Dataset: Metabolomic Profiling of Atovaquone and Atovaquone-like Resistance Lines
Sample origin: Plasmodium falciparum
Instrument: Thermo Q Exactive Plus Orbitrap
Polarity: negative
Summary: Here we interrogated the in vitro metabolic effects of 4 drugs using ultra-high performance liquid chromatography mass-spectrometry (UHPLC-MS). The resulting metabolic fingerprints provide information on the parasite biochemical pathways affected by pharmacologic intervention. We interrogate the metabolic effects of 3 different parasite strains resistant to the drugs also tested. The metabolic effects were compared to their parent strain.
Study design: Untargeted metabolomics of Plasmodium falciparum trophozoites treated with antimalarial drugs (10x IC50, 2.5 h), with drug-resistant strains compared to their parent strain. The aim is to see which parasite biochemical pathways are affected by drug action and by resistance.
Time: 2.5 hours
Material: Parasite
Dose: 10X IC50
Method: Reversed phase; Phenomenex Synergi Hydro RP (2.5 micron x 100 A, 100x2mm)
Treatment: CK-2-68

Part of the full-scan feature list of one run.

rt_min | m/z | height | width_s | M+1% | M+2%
4.78 | 345.997 | 9.9e4 | 81 | - | -
4.81 | 234.135 | 1.2e5 | 181 | - | -
4.81 | 143.021 | 9.5e4 | 141 | - | -
4.83 | 211.010 | 6.6e5 | 206 | - | -
4.83 | 148.061 | 2.8e5 | 220 | - | -
4.83 | 169.048 | 2.7e5 | 90 | - | -
4.83 | 192.088 | 1.7e5 | 211 | - | -
4.83 | 101.061 | 1.0e5 | 288 | - | -
4.89 | 180.088 | 5.9e5 | 269 | - | -
4.89 | 198.932 | 2.4e5 | 82 | - | -
4.96 | 223.020 | 6.6e5 | 88 | - | -
4.96 | 384.098 | 1.4e5 | 10 | 15 | -
5.04 | 185.057 | 3.2e5 | 14 | 9 | -
5.04 | 360.116 | 2.0e5 | 25 | 14 | -
5.04 | 225.049 | 1.9e5 | 14 | - | -
5.25 | 331.046 | 9.0e4 | 12 | - | -
5.26 | 255.060 | 4.4e5 | 13 | 9 | -
5.29 | 333.003 | 1.1e5 | 14 | - | -
5.31 | 198.041 | 1.2e5 | 9 | - | -
5.32 | 260.089 | 4.2e5 | 15 | 10 | -
5.45 | 305.023 | 1.6e5 | 76 | - | -
5.48 | 299.006 | 5.5e5 | 82 | 9 | -
5.49 | 381.009 | 1.1e5 | 77 | - | -
5.58 | 250.981 | 9.5e4 | 143 | - | -
5.59 | 207.968 | 5.0e5 | 142 | - | -
5.59 | 312.081 | 1.3e5 | 14 | 11 | -
5.59 | 247.983 | 9.5e4 | 142 | - | -
5.61 | 569.103 | 2.5e5 | 15 | - | -
5.61 | 487.100 | 1.8e5 | 14 | 14 | -
5.62 | 251.071 | 1.4e5 | 11 | 10 | -
5.63 | 127.001 | 2.9e5 | 86 | - | -
5.63 | 203.973 | 1.7e5 | 136 | 6 | -
5.63 | 274.918 | 1.4e5 | 84 | - | -
5.63 | 183.005 | 1.1e5 | 141 | - | -
5.68 | 505.161 | 2.4e5 | 18 | 21 | -
5.73 | 333.059 | 6.5e5 | 10 | 10 | 2
5.74 | 273.092 | 1.0e5 | 15 | 11 | -
5.76 | 294.071 | 1.3e5 | 15 | 10 | -
5.80 | 323.015 | 4.3e5 | 9 | - | -
5.80 | 157.123 | 3.7e5 | 358 | - | -
